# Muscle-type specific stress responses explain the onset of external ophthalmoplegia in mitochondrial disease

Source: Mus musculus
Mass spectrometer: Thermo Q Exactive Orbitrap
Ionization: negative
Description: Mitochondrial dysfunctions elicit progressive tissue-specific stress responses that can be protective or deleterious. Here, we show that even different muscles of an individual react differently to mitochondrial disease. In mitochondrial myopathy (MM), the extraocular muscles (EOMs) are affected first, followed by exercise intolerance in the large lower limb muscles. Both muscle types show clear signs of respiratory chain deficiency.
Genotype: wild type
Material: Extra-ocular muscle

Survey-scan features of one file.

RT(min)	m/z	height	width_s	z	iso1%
11.41	606.075	1.9e6	13	1	30
11.41	84.009	8.9e5	76	-	-
11.41	222.923	7.1e5	12	-	-
11.41	291.012	5.9e5	16	-	-
11.41	405.011	5.3e5	8	-	-
11.41	158.952	5.3e5	14	-	-
11.41	363.034	4.6e5	15	-	-
11.41	269.248	3.1e5	51	-	-
11.43	74.025	3.3e6	13	-	-
11.43	210.029	2.5e6	10	-	-
11.43	323.029	2.5e6	12	1	17
11.43	60.997	1.1e6	7	-	-
11.43	250.973	9.5e5	9	-	-
11.43	300.049	3.9e5	12	-	-
11.43	165.041	2.5e5	22	-	-
11.43	192.018	2.4e5	7	-	-
11.45	209.030	1.4e6	27	-	-
11.45	341.005	5.0e5	8	-	-
11.45	179.056	3.5e5	28	-	-
11.45	237.124	2.5e5	14	-	-
11.47	135.066	1.2e6	142	-	-
11.47	258.038	4.5e5	13	-	-
11.47	192.988	3.2e5	14	-	-
11.49	60.998	1.3e6	7	-	-
11.49	361.018	5.8e5	7	-	-
11.51	168.991	4.7e6	13	1	6
11.51	61.005	4.5e6	6	-	-
11.51	96.970	3.0e6	15	-	-
11.51	129.019	2.8e6	10	-	-
11.51	174.088	2.7e6	12	-	-
11.51	131.083	1.5e6	11	-	-
11.51	379.029	3.6e5	9	-	-
11.51	297.243	2.1e5	7	-	-
11.53	73.030	3.2e6	11	-	-
11.53	99.009	6.6e5	11	-	-
11.53	74.994	2.4e5	18	-	-
11.55	338.989	6.4e5	11	-	-
11.55	317.028	3.9e5	9	-	-
11.55	117.053	2.6e5	8	-	-
11.61	341.109	8.5e5	14	-	-
11.61	221.067	3.0e5	8	-	-
11.63	429.022	5.4e5	9	-	-
11.63	517.037	3.4e5	7	-	-
11.65	426.022	8.8e5	21	-	-
11.65	696.093	8.2e5	9	-	-
11.65	239.115	5.4e5	12	-	-
11.65	135.031	5.2e5	16	-	-
11.65	115.040	3.6e5	23	-	-
11.65	59.985	3.1e5	13	-	-
11.65	98.967	2.1e5	21	-	-
11.68	577.059	6.6e5	8	-	-
11.68	129.019	5.7e5	6	-	-
11.68	177.041	4.0e5	22	-	-
11.68	134.047	3.1e5	16	-	-
11.70	695.090	2.9e6	9	-	-
11.70	91.022	1.2e6	150	-	-
11.70	267.073	1.1e6	11	-	-
11.70	717.071	6.5e5	8	-	-
11.70	239.034	5.0e5	13	-	-
11.70	103.015	2.2e5	11	-	-
11.74	103.004	4.5e6	5	-	-
11.74	145.014	1.2e6	8	-	-
11.78	62.013	3.1e5	20	-	-
11.80	59.014	2.5e6	42	-	-
11.80	391.004	1.1e6	18	-	-
11.80	322.045	5.0e5	8	-	-
11.82	140.012	4.8e6	14	-	-
11.84	102.056	3.8e5	9	-	-
11.84	230.015	3.6e5	6	-	-
11.84	118.051	2.1e5	7	-	-
11.84	74.994	2.0e5	13	-	-
11.86	56.996	3.6e6	11	-	-
11.86	355.041	3.0e5	9	-	-
11.86	223.994	2.9e5	8	-	-
11.88	333.059	1.6e6	9	-	-
11.88	161.994	8.3e5	9	-	-
11.90	122.968	3.3e6	7	-	-
11.90	201.986	4.4e5	11	-	-
11.90	129.019	3.2e5	8	-	-
11.90	213.078	2.8e5	49	-	-
11.92	94.981	1.4e6	345	-	-
11.92	190.973	3.8e5	16	-	-
11.92	59.985	2.5e5	9	-	-
11.94	154.062	8.5e5	18	-	-
11.96	115.004	2.2e6	5	-	-
11.98	61.006	4.6e6	14	-	-
11.98	212.955	3.4e5	12	-	-
11.98	156.943	2.8e5	23	-	-
11.98	267.958	2.6e5	15	-	-
12.00	133.009	7.6e5	7	-	-
12.00	281.004	4.5e5	18	-	-
12.04	60.021	2.1e5	9	-	-
12.06	252.973	5.9e5	9	-	-
12.06	445.053	4.9e5	11	-	-
12.06	136.986	4.1e5	14	-	-
12.08	122.968	4.9e6	11	-	-
12.08	198.918	5.9e5	19	-	-
12.08	503.161	3.7e5	20	-	-
12.08	72.993	2.8e5	9	-	-
12.09	154.996	2.0e6	12	-	-
12.09	194.946	1.6e6	13	-	-
12.09	202.934	8.2e5	28	-	-
12.09	133.009	8.2e5	8	-	-
12.09	194.989	7.6e5	12	-	-
12.09	314.905	4.0e5	8	-	-
12.09	162.941	2.5e5	8	-	-
12.11	259.022	3.5e6	19	1	13
12.11	216.928	2.4e6	18	-	-
12.11	238.910	1.6e6	18	-	-
12.11	176.936	7.1e5	14	-	-
12.11	220.983	4.2e5	13	-	-
12.11	336.887	4.0e5	13	-	-
12.11	260.960	3.8e5	18	-	-
12.11	358.869	3.6e5	11	-	-
12.11	274.955	3.1e5	9	-	-
12.13	78.959	3.3e6	13	-	-
12.13	180.952	2.0e6	22	-	-
12.13	71.014	1.8e6	13	-	-
12.13	357.000	4.0e5	7	-	-
12.15	60.981	4.7e6	6	-	-
12.15	60.988	2.0e6	14	-	-
12.15	220.900	1.2e6	19	-	-
12.15	378.981	3.3e5	9	-	-
12.17	90.972	1.9e5	11	-	-
12.19	260.892	1.8e6	19	-	-
12.19	565.048	4.6e5	9	-	-
12.19	392.880	2.9e5	14	-	-
12.19	115.077	2.8e5	32	-	-
12.21	136.962	2.3e6	21	-	-
12.21	425.081	3.6e5	12	-	-
12.21	402.834	2.9e5	7	-	-
12.21	129.017	2.5e5	18	-	-
12.23	300.885	8.5e5	18	-	-
12.25	366.857	5.7e5	21	-	-
12.25	75.009	3.5e5	43	-	-
12.25	168.962	1.8e5	12	-	-
12.27	80.012	4.2e6	27	-	-
12.27	308.898	1.1e6	30	-	-
12.27	135.030	9.2e5	14	-	-
12.27	198.937	4.9e5	23	-	-
12.27	406.849	4.6e5	20	-	-
12.29	264.908	3.2e6	29	-	-
12.29	330.880	1.9e6	32	-	-
12.29	370.873	1.4e6	30	-	-
12.29	100.002	7.0e5	49	-	-
12.29	304.901	5.3e5	15	-	-
12.29	352.862	2.7e5	29	-	-
12.31	436.845	9.3e5	35	-	-
12.31	472.821	3.8e5	18	-	-
12.31	102.990	2.2e5	13	-	-
12.33	228.997	3.1e5	14	-	-
12.35	299.015	8.2e5	13	-	-
12.35	207.015	3.6e5	20	-	-
12.37	320.997	5.8e5	13	-	-
12.37	162.964	3.0e5	7	-	-
12.37	426.962	2.5e5	7	-	-
12.39	201.038	2.3e6	13	-	-
12.39	241.031	1.3e6	12	-	-
12.39	285.020	1.3e6	12	-	-
12.39	362.051	1.2e6	8	-	-
12.39	191.020	4.5e5	16	-	-
12.39	295.907	3.3e5	27	-	-
12.39	458.826	3.1e5	29	-	-
12.39	61.018	3.0e5	57	-	-
12.41	245.028	1.4e6	11	-	-
12.41	384.033	4.3e5	15	-	-
12.43	263.038	2.0e6	12	-	-
12.43	359.120	7.4e5	9	-	-
12.43	219.049	6.0e5	12	-	-
12.43	161.046	5.8e5	14	-	-
12.45	180.522	3.1e5	12	-	-
12.45	91.649	1.8e5	8	-	-
12.47	285.073	1.0e6	12	-	-
12.47	212.955	5.0e5	13	-	-
12.47	406.015	3.4e5	11	-	-
12.48	259.022	4.8e6	11	-	-
12.48	144.975	4.3e6	61	-	-
12.48	400.868	2.8e6	32	-	-
12.48	160.962	8.9e5	12	-	-
12.48	130.033	8.1e5	11	-	-
12.48	369.030	4.3e5	9	-	-
12.48	96.989	2.9e5	41	-	-
12.50	151.038	2.2e6	12	2	18
12.50	325.066	2.0e6	11	1	14
12.50	347.048	1.0e6	13	-	-
12.50	281.004	8.5e5	8	-	-
12.50	250.940	5.3e5	46	-	-
12.50	220.983	4.5e5	14	-	-
12.52	272.922	4.0e6	37	-	-
12.52	60.988	1.6e6	9	-	-
12.52	312.914	1.6e6	39	-	-
12.52	378.886	8.5e5	34	-	-
12.52	484.850	7.4e5	25	-	-
12.52	167.961	4.8e5	32	-	-
12.52	190.944	4.3e5	40	-	-
12.52	392.881	3.5e5	19	-	-
12.52	168.962	2.7e5	18	-	-
12.52	128.035	2.3e5	12	-	-
12.52	82.975	2.1e5	9	-	-
12.54	189.943	5.2e5	48	-	-
